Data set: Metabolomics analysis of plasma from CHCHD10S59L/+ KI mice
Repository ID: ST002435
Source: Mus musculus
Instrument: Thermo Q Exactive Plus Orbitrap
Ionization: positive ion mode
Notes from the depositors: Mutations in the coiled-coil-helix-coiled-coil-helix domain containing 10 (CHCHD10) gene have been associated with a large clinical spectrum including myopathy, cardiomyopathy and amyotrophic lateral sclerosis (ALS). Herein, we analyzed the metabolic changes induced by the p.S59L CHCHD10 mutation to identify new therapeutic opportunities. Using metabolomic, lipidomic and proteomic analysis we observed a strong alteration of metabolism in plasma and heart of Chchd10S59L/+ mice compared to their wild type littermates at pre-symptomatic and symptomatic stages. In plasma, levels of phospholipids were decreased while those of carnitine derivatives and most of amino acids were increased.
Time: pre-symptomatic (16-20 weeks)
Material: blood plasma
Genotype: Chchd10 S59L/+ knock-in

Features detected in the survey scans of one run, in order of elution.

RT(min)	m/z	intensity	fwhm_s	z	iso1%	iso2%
1.23	331.191	1.2e6	12	-	-	-
1.23	80.050	9.7e5	6	-	-	-
1.23	331.131	9.3e5	1	-	-	-
1.23	151.076	8.4e5	9	-	-	-
1.23	365.197	8.2e5	3	-	-	-
1.23	452.374	6.7e5	3	-	-	-
1.23	132.081	6.4e5	2	-	-	-
1.24	192.139	2.5e6	3	-	-	-
1.24	310.275	2.1e6	3	-	-	-
1.24	353.270	1.8e6	3	-	-	-
1.24	181.123	1.7e6	4	-	-	-
1.24	72.045	1.7e6	3	-	-	-
1.24	143.107	1.6e6	2	-	-	-
1.24	351.254	1.6e6	4	-	-	-
1.24	368.244	1.5e6	3	-	-	-
1.24	177.164	1.5e6	5	-	-	-
1.24	308.296	1.2e6	5	-	-	-
1.24	255.159	1.1e6	4	-	-	-
1.24	432.239	1.0e6	3	-	-	-
1.24	224.201	1.0e6	6	-	-	-
1.24	312.290	1.0e6	2	-	-	-
1.24	415.322	9.1e5	2	-	-	-
1.24	366.229	5.9e5	2	-	-	-
1.24	320.257	2.2e6	3	-	-	-
1.24	139.112	1.9e6	7	-	-	-
1.24	333.301	1.7e6	3	-	-	-
1.24	375.323	1.6e6	4	-	-	-
1.24	160.134	1.3e6	5	-	-	-
1.24	355.191	7.8e5	4	-	-	-
1.24	65.039	7.4e5	3	-	-	-
1.24	255.066	6.1e5	2	-	-	-
1.25	299.259	2.6e6	3	1	24	-
1.25	373.202	1.7e6	3	-	-	-
1.25	350.327	1.5e6	2	-	-	-
1.25	369.265	1.3e6	2	-	-	-
1.25	111.117	1.0e6	5	-	-	-
1.25	682.446	9.7e5	2	-	-	-
1.25	151.097	8.3e5	2	-	-	-
1.25	585.522	7.6e5	2	-	-	-
1.25	349.202	1.7e6	7	-	-	-
1.25	414.323	1.3e6	3	-	-	-
1.25	237.149	1.2e6	5	-	-	-
1.25	375.218	9.8e5	7	-	-	-
1.25	593.526	9.6e5	3	-	-	-
1.25	459.278	8.9e5	2	-	-	-
1.25	416.216	8.3e5	3	-	-	-
1.25	72.285	8.1e5	2	-	-	-
1.26	141.128	1.8e6	5	-	-	-
1.26	609.521	1.1e6	4	-	-	-
1.26	338.270	8.9e5	5	-	-	-
1.26	81.034	6.8e5	3	-	-	-
1.26	253.253	1.3e6	2	-	-	-
1.26	254.103	1.1e6	4	-	-	-
1.26	136.120	9.6e5	5	-	-	-
1.26	353.105	9.5e5	2	-	-	-
1.26	285.262	8.3e5	2	-	-	-
1.26	371.186	8.1e5	8	-	-	-
1.26	207.175	7.5e5	3	-	-	-
1.26	150.136	7.0e5	6	-	-	-
1.26	334.215	5.6e5	1	-	-	-
1.27	294.128	1.9e6	3	-	-	-
1.27	591.512	1.3e6	2	-	-	-
1.27	424.234	1.2e6	5	-	-	-
1.27	328.285	9.7e5	5	-	-	-
1.27	308.259	9.3e5	3	-	-	-
1.27	437.412	9.0e5	2	-	-	-
1.27	249.222	8.3e5	5	-	-	-
1.27	125.016	8.1e5	5	-	-	-
1.27	225.197	7.9e5	2	-	-	-
1.27	266.249	6.8e5	4	-	-	-
1.27	316.225	5.7e5	2	-	-	-
1.27	314.261	5.7e5	2	-	-	-
1.27	146.060	1.7e6	4	-	-	-
1.27	252.079	1.5e6	2	-	-	-
1.27	207.058	1.4e6	3	-	-	-
1.27	158.154	1.2e6	5	-	-	-
1.27	265.217	1.1e6	3	-	-	-
1.27	179.180	9.9e5	5	-	-	-
1.27	74.061	9.8e5	6	-	-	-
1.27	387.181	9.3e5	8	-	-	-
1.27	319.285	8.8e5	2	-	-	-
1.27	342.265	8.7e5	4	-	-	-
1.27	72.045	8.5e5	2	-	-	-
1.27	219.211	8.1e5	3	-	-	-
1.27	238.217	6.8e5	7	-	-	-
1.27	306.243	5.9e5	3	-	-	-
1.27	336.312	5.2e5	2	-	-	-
1.27	340.286	5.1e5	3	-	-	-
1.27	335.186	4.9e5	3	-	-	-
1.27	253.217	2.1e6	3	-	-	-
1.27	332.221	1.6e6	4	-	-	-
1.27	271.228	1.2e6	2	-	-	-
1.27	378.162	9.9e5	2	-	-	-
1.27	512.417	9.3e5	2	-	-	-
1.27	221.118	7.5e5	5	-	-	-
1.27	224.084	6.9e5	2	-	-	-
1.27	267.160	6.8e5	4	-	-	-
1.27	324.254	6.7e5	6	-	-	-
1.27	209.055	4.4e5	2	-	-	-
1.28	256.227	2.2e6	4	-	-	-
1.28	343.333	1.6e6	4	1	34	-
1.28	300.290	1.2e6	4	-	-	-
1.28	348.151	1.0e6	2	-	-	-
1.28	607.506	9.3e5	3	-	-	-
1.28	408.370	8.8e5	2	-	-	-
1.28	174.076	7.9e5	6	-	-	-
1.28	266.095	7.4e5	2	-	-	-
1.28	269.175	5.7e5	2	-	-	-
1.28	326.270	5.7e5	3	-	-	-
1.28	363.311	1.8e6	2	-	-	-
1.28	272.259	1.2e6	5	-	-	-
1.28	322.159	8.9e5	2	-	-	-
1.28	422.219	7.0e5	4	-	-	-
1.28	189.164	6.8e5	2	-	-	-
1.28	327.302	5.9e5	2	-	-	-
1.28	132.066	5.5e5	6	-	-	-
1.28	325.202	5.4e5	4	-	-	-
1.29	480.279	2.3e6	2	1	33	-
1.29	498.290	2.0e6	2	1	35	-
1.29	237.185	2.0e6	3	-	-	-
1.29	375.156	1.5e6	3	-	-	-
1.29	258.207	1.4e6	3	-	-	-
1.29	214.156	1.3e6	4	-	-	-
1.29	410.384	1.2e6	3	-	-	-
1.29	459.352	1.0e6	3	-	-	-
1.29	247.206	9.1e5	5	-	-	-
1.29	362.166	8.8e5	2	-	-	-
1.29	291.217	8.1e5	4	-	-	-
1.29	236.201	8.0e5	3	-	-	-
1.29	738.536	5.4e5	2	-	-	-
1.29	235.170	5.0e5	4	-	-	-
1.29	471.348	4.6e5	2	-	-	-
1.29	257.191	4.6e5	1	-	-	-
1.29	268.228	2.6e6	3	-	-	-
1.29	380.338	2.1e6	3	1	27	-
1.29	433.380	1.3e6	3	1	36	-
1.29	209.073	1.2e6	2	-	-	-
1.29	235.206	8.0e5	4	-	-	-
1.29	755.563	6.0e5	2	-	-	-
1.29	207.102	5.8e5	7	-	-	-
1.29	172.170	5.1e5	2	-	-	-
1.29	255.208	5.0e5	2	-	-	-
1.29	206.082	4.9e5	2	-	-	-
1.29	364.250	4.3e5	2	-	-	-
1.30	253.144	1.2e6	3	-	-	-
1.30	219.175	7.5e5	3	-	-	-
1.30	356.300	5.9e5	3	-	-	-
1.30	478.198	5.2e5	2	-	-	-
1.30	268.264	1.7e6	3	-	-	-
1.30	284.223	1.5e6	4	-	-	-
1.30	280.228	1.4e6	3	-	-	-
1.30	340.249	8.1e5	4	-	-	-
1.30	354.301	7.9e5	2	-	-	-
1.30	252.233	7.4e5	3	-	-	-
1.30	158.045	6.9e5	2	-	-	-
1.30	174.055	5.9e5	2	-	-	-
1.30	225.113	4.9e5	6	-	-	-
1.30	231.211	4.6e5	3	-	-	-
1.30	407.208	4.3e5	2	-	-	-
1.30	137.060	4.3e5	4	-	-	-
1.30	222.186	4.0e5	2	-	-	-
1.30	123.045	4.0e5	2	-	-	-
1.30	252.196	3.9e5	3	-	-	-
1.30	212.092	3.8e5	2	-	-	-
1.31	251.140	2.2e6	2	-	-	-
1.31	223.170	1.5e6	3	-	-	-
1.31	425.412	1.4e6	2	1	29	-
1.31	359.328	1.3e6	3	-	-	-
1.31	268.191	1.2e6	2	-	-	-
1.31	405.192	9.7e5	6	-	-	-
1.31	217.155	8.5e5	2	-	-	-
1.31	207.123	7.5e5	3	-	-	-
1.31	324.135	7.2e5	3	-	-	-
1.31	623.501	6.6e5	3	-	-	-
1.31	347.186	6.3e5	6	-	-	-
1.31	471.381	6.0e5	3	-	-	-
1.31	322.239	5.5e5	3	-	-	-
1.31	355.213	5.2e5	3	-	-	-
1.31	233.118	4.9e5	4	-	-	-
1.31	373.307	4.9e5	3	-	-	-
1.31	163.076	4.8e5	4	-	-	-
1.31	102.056	3.8e5	2	-	-	-
1.31	391.179	2.4e6	2	-	-	-
1.31	355.296	2.1e6	4	-	-	-
1.31	144.982	1.2e6	3	-	-	-
1.31	169.086	8.4e5	5	-	-	-
1.31	716.570	6.4e5	2	-	-	-
1.31	639.496	5.7e5	3	-	-	-
1.31	347.222	5.6e5	2	-	-	-
1.31	146.981	5.3e5	3	-	-	-
1.31	329.187	5.3e5	2	-	-	-
1.31	356.244	4.1e5	2	-	-	-
1.31	357.312	2.4e6	3	-	-	-
1.31	259.206	2.1e6	3	1	19	-
1.31	344.244	1.9e6	4	1	28	-
1.31	224.092	1.4e6	3	-	-	-
1.31	197.154	1.2e6	3	-	-	-
1.31	452.396	1.2e6	3	-	-	-
1.31	272.223	9.6e5	3	-	-	-
1.31	511.412	9.3e5	2	-	-	-
1.31	278.095	8.5e5	2	-	-	-
1.31	421.380	8.1e5	2	-	-	-
1.31	256.119	8.0e5	2	-	-	-
1.31	274.217	7.7e5	5	-	-	-
1.31	393.177	7.3e5	2	-	-	-
1.31	390.222	7.1e5	2	-	-	-
1.31	403.176	6.5e5	6	-	-	-
1.31	290.176	5.8e5	2	-	-	-
1.31	403.151	5.7e5	2	-	-	-
1.31	407.174	5.5e5	3	-	-	-
1.31	219.139	4.6e5	3	-	-	-
1.31	338.233	4.6e5	3	-	-	-
1.31	265.144	4.2e5	3	-	-	-
1.31	241.195	3.9e5	2	-	-	-
1.31	189.092	3.6e5	2	-	-	-
1.32	315.135	2.4e6	3	1	19	-
1.32	179.143	2.1e6	10	-	-	-
1.32	196.170	2.1e6	6	-	-	-
1.32	334.236	1.6e6	4	-	-	-
1.32	237.124	1.6e6	3	-	-	-
1.32	690.554	1.5e6	2	1	37	-
1.32	242.176	1.4e6	4	-	-	-
1.32	142.159	1.4e6	3	-	-	-
1.32	285.124	1.4e6	3	-	-	-
1.32	251.086	1.3e6	4	-	-	-
1.32	540.235	1.3e6	3	-	-	-
1.32	296.223	1.2e6	2	-	-	-
1.32	342.229	1.0e6	4	-	-	-
1.32	343.166	1.0e6	2	-	-	-
1.32	336.253	8.9e5	5	-	-	-
1.32	421.354	7.1e5	3	-	-	-
1.32	249.186	5.7e5	4	-	-	-
1.32	456.224	5.0e5	4	-	-	-
1.32	385.166	5.0e5	3	-	-	-
1.32	353.281	4.8e5	1	-	-	-
1.32	263.128	4.1e5	6	-	-	-
1.32	556.444	4.0e5	2	-	-	-
1.32	330.228	4.0e5	3	-	-	-
1.32	149.060	4.0e5	3	-	-	-
1.32	358.223	3.6e5	2	-	-	-
1.32	281.139	3.5e5	3	-	-	-
1.32	217.123	3.5e5	2	-	-	-
1.32	449.375	2.5e6	3	1	31	-
1.32	203.140	2.1e6	2	-	-	-
1.32	123.081	2.0e6	15	-	-	-
1.32	266.212	1.2e6	3	-	-	-
1.32	221.154	7.2e5	6	-	-	-
1.32	282.207	5.6e5	3	-	-	-
1.32	298.166	5.3e5	5	-	-	-
1.32	185.165	4.9e5	4	-	-	-
1.32	389.172	4.5e5	3	-	-	-
1.32	281.187	4.3e5	2	-	-	-
1.32	280.191	4.3e5	2	-	-	-
1.32	186.113	3.8e5	2	-	-	-
1.32	371.291	3.7e5	2	-	-	-
1.33	208.170	2.4e6	2	-	-	-
1.33	181.159	1.4e6	2	-	-	-
1.33	227.139	8.4e5	2	-	-	-
1.33	266.175	8.1e5	3	-	-	-
1.33	166.087	8.0e5	10	-	-	-
1.33	238.181	7.4e5	3	-	-	-
1.33	74.097	6.7e5	6	-	-	-
1.33	309.218	4.5e5	3	-	-	-
1.33	336.173	4.4e5	1	-	-	-
1.33	113.964	4.2e5	3	-	-	-
1.33	227.165	4.0e5	2	-	-	-
1.33	552.485	3.8e5	1	-	-	-
1.33	306.207	2.2e6	4	1	24	-
1.33	177.128	1.7e6	7	-	-	-
1.33	305.187	9.0e5	2	-	-	-
1.33	224.165	8.7e5	3	-	-	-
1.33	254.176	8.5e5	3	-	-	-
1.33	177.047	6.0e5	2	-	-	-
1.33	194.154	5.8e5	3	-	-	-
1.33	150.136	4.5e5	2	-	-	-
1.33	264.160	4.4e5	2	-	-	-
1.33	325.221	4.3e5	3	-	-	-
1.33	369.276	4.2e5	2	-	-	-
1.33	235.133	4.1e5	3	-	-	-
1.33	282.171	4.0e5	3	-	-	-
1.33	238.081	3.9e5	2	-	-	-
1.34	159.117	1.4e6	3	-	-	-
1.34	312.218	1.0e6	2	-	-	-
1.34	236.084	1.0e6	3	-	-	-
1.34	201.106	8.9e5	2	-	-	-
1.34	453.406	8.5e5	2	-	-	-
1.34	201.149	7.9e5	2	-	-	-
1.34	223.989	6.9e5	5	-	-	-
1.34	451.391	6.6e5	3	-	-	-
1.34	286.166	4.1e5	2	-	-	-
1.34	167.071	3.6e5	2	-	-	-
1.34	239.128	3.4e5	2	-	-	-
1.34	138.128	2.4e6	2	-	-	-
1.34	85.066	1.7e6	5	-	-	-
1.34	256.191	1.6e6	4	-	-	-
1.34	182.986	1.5e6	5	-	-	-
1.34	268.074	1.3e6	2	-	-	-
1.34	499.375	1.0e6	2	1	35	-
1.34	222.150	6.4e5	3	-	-	-
1.34	223.133	6.0e5	5	-	-	-
1.34	125.060	5.6e5	2	-	-	-
1.34	197.118	4.8e5	3	-	-	-
1.34	298.202	4.8e5	1	-	-	-
1.34	379.178	4.8e5	2	-	-	-
1.34	81.034	4.5e5	2	-	-	-
1.34	111.045	3.8e5	5	-	-	-
1.34	251.176	3.8e5	2	-	-	-
1.35	324.218	2.2e6	5	-	-	-
1.35	183.150	1.8e6	2	-	-	-
1.35	230.176	1.5e6	3	-	-	-
1.35	176.107	1.1e6	2	-	-	-
1.35	467.386	1.0e6	3	-	-	-
1.35	179.107	8.9e5	7	-	-	-
1.35	139.988	5.9e5	3	-	-	-
1.35	270.071	4.6e5	1	-	-	-
1.35	288.254	3.9e5	1	-	-	-
1.35	223.053	3.7e5	2	-	-	-
1.35	297.091	3.5e5	1	-	-	-
1.35	285.218	3.5e5	1	-	-	-
1.35	268.228	2.6e6	2	1	21	-
1.35	145.102	2.1e6	2	-	-	-
1.35	151.112	2.1e6	7	-	-	-
1.35	164.144	2.0e6	2	-	-	-
1.35	214.144	1.9e6	4	-	-	-
1.35	437.375	1.5e6	2	-	-	-
1.35	211.133	1.5e6	2	-	-	-
1.35	199.133	1.1e6	2	-	-	-
1.35	187.133	1.0e6	3	-	-	-
1.35	126.092	8.5e5	1	-	-	-
1.35	185.118	7.8e5	5	-	-	-
1.35	353.317	7.3e5	2	-	-	-
1.35	227.128	7.2e5	6	-	-	-
1.35	273.218	7.0e5	1	-	-	-
1.35	309.182	5.8e5	2	-	-	-
1.35	251.201	4.7e5	2	-	-	-
1.35	136.076	4.2e5	1	-	-	-
1.35	258.171	2.1e6	2	-	-	-
1.35	180.139	1.6e6	2	-	-	-
1.35	209.118	1.5e6	4	-	-	-
1.35	229.144	1.2e6	3	-	-	-
1.35	240.160	1.0e6	3	-	-	-
1.35	203.128	9.6e5	2	-	-	-
1.36	301.119	1.9e6	4	1	20	-
1.36	409.344	1.4e6	2	1	32	-
1.36	425.375	1.3e6	2	-	-	-
1.36	465.369	1.2e6	2	1	36	-
1.36	496.422	1.1e6	2	-	-	-
1.36	271.202	9.8e5	2	-	-	-
1.36	238.144	7.7e5	5	-	-	-
1.36	217.192	7.5e5	1	-	-	-
1.36	224.186	6.7e5	2	-	-	-
1.36	220.131	6.6e5	1	-	-	-
1.36	230.103	4.0e5	1	-	-	-
1.36	99.045	3.6e5	1	-	-	-
1.36	191.107	2.2e6	4	-	-	-
1.36	194.116	1.6e6	2	-	-	-
1.36	151.097	6.4e5	1	-	-	-
1.36	169.134	6.4e5	2	-	-	-
1.36	113.060	4.6e5	5	-	-	-
1.37	212.092	1.3e6	2	-	-	-
1.37	71.050	2.1e6	3	-	-	-
1.37	216.196	1.5e6	2	-	-	-
1.37	297.145	1.5e6	2	-	-	-
1.37	775.568	8.8e5	3	-	-	-
1.37	725.036	7.9e5	2	-	-	-
1.37	108.081	6.6e5	4	-	-	-
1.37	413.303	5.9e5	1	-	-	-
1.37	608.950	5.7e5	2	-	-	-
1.38	361.140	2.6e6	3	-	-	-
1.38	468.391	1.7e6	3	-	-	-
1.38	397.308	1.5e6	2	-	-	-
1.38	570.459	1.5e6	2	1	36	-
1.38	453.370	1.3e6	3	1	38	-
1.38	80.050	1.3e6	2	-	-	-
1.38	695.513	1.2e6	2	2	78	-
1.38	132.081	1.1e6	4	-	-	-
1.38	637.470	1.1e6	3	-	-	-
1.38	330.247	1.0e6	2	-	-	-
1.38	65.039	9.2e5	3	-	-	-
1.38	335.270	6.8e5	2	-	-	-
1.38	143.120	6.2e5	2	-	-	-
1.38	279.171	5.8e5	2	-	-	-
1.38	102.092	5.6e5	18	-	-	-
1.38	581.098	5.3e5	2	-	-	-
1.38	98.097	4.9e5	3	-	-	-
1.38	467.350	4.9e5	2	-	-	-
1.38	385.271	4.6e5	3	-	-	-
1.38	115.055	2.3e6	3	-	-	-
1.38	355.260	2.2e6	2	-	-	-
1.38	526.433	2.1e6	2	1	35	-
1.38	244.155	2.0e6	8	-	-	-
1.38	255.175	1.9e6	2	-	-	-
1.38	156.139	1.8e6	3	-	-	-
1.38	546.401	1.6e6	2	1	47	-
1.38	512.417	1.6e6	2	-	-	-
1.38	245.191	1.5e6	2	-	-	-
1.38	429.169	1.4e6	3	-	-	-
1.38	546.311	1.4e6	3	-	-	-
1.38	666.491	1.2e6	3	2	60	-
1.38	251.186	1.2e6	2	-	-	-
